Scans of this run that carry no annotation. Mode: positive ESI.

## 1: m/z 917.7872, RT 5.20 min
511.9801/100
600.4108/100
855.2112/90
787.9094/79
746.4246/74
168.0490/66
724.8848/66
192.0424/64
562.8713/64
624.9734/64

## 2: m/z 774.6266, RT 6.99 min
184.0732/100
304.9195/18
135.0056/18
188.0305/17
634.5165/17
185.0769/15
345.9094/14
177.0758/13
185.0520/13
239.0886/13

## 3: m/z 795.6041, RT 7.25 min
184.0724/100
149.0123/14
512.8211/13
656.3228/13
376.0734/13
607.5601/13
175.0394/12
185.0756/12
532.9578/11
682.0131/11

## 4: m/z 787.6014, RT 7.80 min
184.0728/100
605.5407/14
604.5564/14
185.0771/13
176.0746/12
259.9375/12
89.8861/10
740.5214/10
313.1667/10
308.2784/10

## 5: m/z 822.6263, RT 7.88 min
184.0715/100
135.0043/21
763.5656/16
125.0036/15
400.0846/15
738.5916/15
120.9671/14
185.0811/13
232.0256/13
226.9423/13

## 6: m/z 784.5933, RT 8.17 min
184.0744/100
784.5873/11
120.9781/10
641.5919/9
140.0678/9
524.9163/9
339.2884/9
522.3597/9
160.0445/8
166.0885/8

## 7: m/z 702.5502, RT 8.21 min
184.0731/100
339.2878/17
561.5281/12
332.0316/10
113.1269/9
166.0629/9
242.9650/9
301.0372/9
364.2802/8
365.2505/8

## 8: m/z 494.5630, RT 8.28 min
494.5675/100
224.8807/16
168.0387/16
137.0027/13
152.1103/13
227.1071/13
270.3216/12
248.8221/12
150.9357/10
307.1139/10

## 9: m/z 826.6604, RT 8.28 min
184.0716/100
185.0827/16
824.6382/11
86.0972/10
578.6910/10
711.5406/10
128.9009/10
187.0885/10
135.0020/10
215.1390/9

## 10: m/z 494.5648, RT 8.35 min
494.5621/100
252.8746/14
90.9808/12
223.9281/11
151.0092/11
135.0050/11
308.1255/10
167.0406/10
193.0413/10
270.3248/9

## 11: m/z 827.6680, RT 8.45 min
184.0720/100
185.0789/20
827.6683/10
619.8117/8
206.8895/8
91.0074/8
413.1369/7
207.9919/7
184.1067/7
476.9454/7

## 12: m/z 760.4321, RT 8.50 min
184.0723/100
366.1410/39
274.0881/30
204.0849/30
367.1461/21
264.2693/20
197.0470/18
758.5587/18
205.0932/13
133.1651/13

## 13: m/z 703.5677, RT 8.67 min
184.0736/100
185.0769/28
339.2914/18
340.2906/11
364.2620/9
259.0603/8
312.2636/8
265.2498/7
152.1079/7
341.2998/7

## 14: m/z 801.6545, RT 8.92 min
184.0738/100
185.0770/12
146.9811/7
125.0037/6
740.5531/6
801.6528/6
194.9988/5
183.8319/5
206.8951/4
557.5007/4

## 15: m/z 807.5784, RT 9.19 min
184.0732/100
186.0728/24
749.5044/24
207.9931/24
134.9996/18
605.5430/17
86.0990/16
146.9819/16
338.2784/14
490.1454/14

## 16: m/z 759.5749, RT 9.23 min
184.0733/100
759.5748/12
274.0891/10
494.8886/7
577.5194/6
370.0329/6
207.9944/6
502.5287/6
719.4838/6
366.1497/6

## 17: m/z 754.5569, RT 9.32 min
184.0718/100
146.9820/13
185.0778/11
389.3015/9
362.2621/8
448.0344/8
571.4613/8
638.7739/8
340.2897/8
447.1848/8

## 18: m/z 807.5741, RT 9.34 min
184.0731/100
86.0947/12
185.0790/11
146.9760/11
751.5242/9
358.0220/7
131.0697/7
748.5324/7
163.1526/7
258.1487/7

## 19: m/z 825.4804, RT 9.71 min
184.0711/100
305.9797/27
185.0788/14
176.0613/13
825.4881/10
146.9814/9
306.9735/8
648.4730/6
823.6420/6
346.8045/6

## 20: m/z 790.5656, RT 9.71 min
184.0727/100
725.5588/23
605.5510/22
666.4833/22
146.9791/18
733.5124/18
124.9977/15
542.4891/14
788.6289/14
185.0757/13

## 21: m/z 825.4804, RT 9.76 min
184.0719/100
305.9786/43
146.9814/29
163.9991/14
825.4785/14
306.9806/14
83.0877/13
278.2781/12
105.0716/11
278.1620/11

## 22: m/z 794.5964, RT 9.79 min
184.0723/100
735.5353/19
666.4788/19
667.4711/17
726.5564/17
542.4891/14
725.5545/14
792.5892/13
794.6055/13
185.0789/12

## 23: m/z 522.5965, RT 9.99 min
522.5913/100
270.2824/17
271.3158/16
273.9680/15
421.3185/14
520.5837/13
184.8900/12
505.0591/12
216.9157/12
270.3099/11

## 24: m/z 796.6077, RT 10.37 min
184.0731/100
307.3091/24
725.5467/23
794.6120/23
794.5086/21
737.5480/18
736.5299/17
666.4729/16
735.5204/16
185.1035/15

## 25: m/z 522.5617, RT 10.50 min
522.5628/100
270.2767/18
104.0073/12
97.1044/9
284.3130/8
190.0118/8
90.9787/8
271.3186/8
268.3079/7
111.0453/7

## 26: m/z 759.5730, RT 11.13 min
759.5726/100
184.0723/22
185.0732/12
648.4642/11
216.9218/10
647.4594/9
253.0773/9
273.0936/7
389.8920/7
381.9915/7

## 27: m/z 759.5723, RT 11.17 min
759.5733/100
184.0729/40
647.4478/16
253.0709/10
648.4445/9
235.0652/7
486.8809/7
123.0862/7
190.0546/7
176.0727/6

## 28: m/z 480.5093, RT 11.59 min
480.5088/100
337.1049/26
176.0650/21
216.9201/19
310.0639/15
200.9558/14
87.9775/13
347.0631/13
242.8745/13
135.0063/12

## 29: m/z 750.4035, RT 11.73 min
709.3738/100
710.3768/38
711.3791/33
184.0732/19
216.9172/19
712.3904/19
362.2699/18
226.9517/17
190.0293/14
235.9114/13

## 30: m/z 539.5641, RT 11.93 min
282.2782/100
536.5739/40
283.2851/38
537.5705/25
281.2924/24
299.3055/14
135.0044/14
254.2406/13
284.2883/11
276.0282/10

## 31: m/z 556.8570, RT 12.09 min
509.5504/100
216.9192/77
158.9661/72
508.5506/64
218.9203/52
191.0270/50
90.9753/45
312.9273/44
296.8916/44
262.8524/42

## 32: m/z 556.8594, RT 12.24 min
216.9256/100
158.9604/95
218.9211/76
226.9470/75
182.8971/69
226.2415/54
133.0868/50
134.0231/50
177.0092/49
299.3005/49

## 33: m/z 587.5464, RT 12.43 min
587.5452/100
158.9639/18
359.1779/13
80.9454/13
224.9939/12
226.9443/12
249.8736/11
135.0135/11
201.1309/11
184.8814/11

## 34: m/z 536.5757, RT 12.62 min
536.5717/100
282.2769/74
299.3010/18
283.2741/16
206.8908/13
434.8250/11
226.9485/11
326.3438/11
343.0023/11
285.2997/10

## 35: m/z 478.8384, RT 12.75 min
90.9738/100
333.1953/67
132.9894/64
343.1311/62
216.9155/60
326.1462/60
476.4853/58
158.9590/54
64.0800/53
202.9933/52

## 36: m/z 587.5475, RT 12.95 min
587.5473/100
226.9482/31
216.9211/23
203.9436/17
535.3760/17
323.9068/15
148.0049/15
379.1725/15
82.9431/14
177.0656/14

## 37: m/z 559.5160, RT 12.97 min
559.5167/100
226.9517/31
158.9668/27
162.9997/21
218.9203/20
264.9913/16
134.0171/15
358.1249/15
147.0151/15
300.0075/15

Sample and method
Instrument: maXis
Run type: blank
Method: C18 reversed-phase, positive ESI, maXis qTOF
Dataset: Cross Sectional CF Sputum Samples
